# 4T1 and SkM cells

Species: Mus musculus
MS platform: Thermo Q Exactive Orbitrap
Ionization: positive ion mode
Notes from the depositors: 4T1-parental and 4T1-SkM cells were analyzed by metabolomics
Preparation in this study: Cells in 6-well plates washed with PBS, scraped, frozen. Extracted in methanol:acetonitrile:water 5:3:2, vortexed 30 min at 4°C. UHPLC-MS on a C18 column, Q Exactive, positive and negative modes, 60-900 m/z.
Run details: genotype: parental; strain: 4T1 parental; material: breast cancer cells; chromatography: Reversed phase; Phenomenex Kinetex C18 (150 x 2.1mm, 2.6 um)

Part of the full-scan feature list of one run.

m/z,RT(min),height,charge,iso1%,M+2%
137.987,1.83,4.7e4,-,-,-
101.071,1.84,4.7e5,-,-,-
287.232,1.84,4.0e5,-,-,-
331.259,1.84,3.6e5,-,-,-
226.012,1.84,3.3e5,-,-,-
215.983,1.84,3.1e5,-,-,-
296.243,1.84,3.1e5,-,-,-
133.530,1.84,2.7e5,-,-,-
110.522,1.84,2.7e5,-,-,-
208.039,1.84,2.3e5,-,-,-
102.128,1.84,1.6e5,-,-,-
200.070,1.84,1.6e5,-,-,-
287.196,1.84,1.5e5,-,-,-
116.107,1.84,1.5e5,-,-,-
174.957,1.84,1.5e5,-,-,-
156.175,1.84,1.5e5,-,-,-
217.979,1.84,1.4e5,-,-,-
496.339,1.84,1.4e5,1,35,-
350.290,1.84,1.2e5,-,-,-
353.241,1.84,1.1e5,-,-,-
258.170,1.84,8.7e4,-,-,-
113.518,1.84,8.1e4,-,-,-
214.253,1.84,7.0e4,-,-,-
213.983,1.84,6.7e4,-,-,-
155.993,1.84,6.3e4,-,-,-
169.122,1.84,6.0e4,-,-,-
143.154,1.84,5.7e4,-,-,-
354.932,1.84,5.4e4,-,-,-
185.983,1.84,4.8e4,-,-,-
115.075,1.84,4.5e4,-,-,-
147.031,1.84,4.1e4,-,-,-
138.995,1.84,3.8e4,-,-,-
232.190,1.84,1.4e5,-,-,-
209.013,1.84,1.3e5,-,-,-
216.196,1.84,1.3e5,-,-,-
89.008,1.84,9.4e4,-,-,-
108.023,1.84,9.3e4,-,-,-
111.092,1.84,9.0e4,-,-,-
125.071,1.84,8.7e4,-,-,-
288.253,1.84,6.6e4,-,-,-
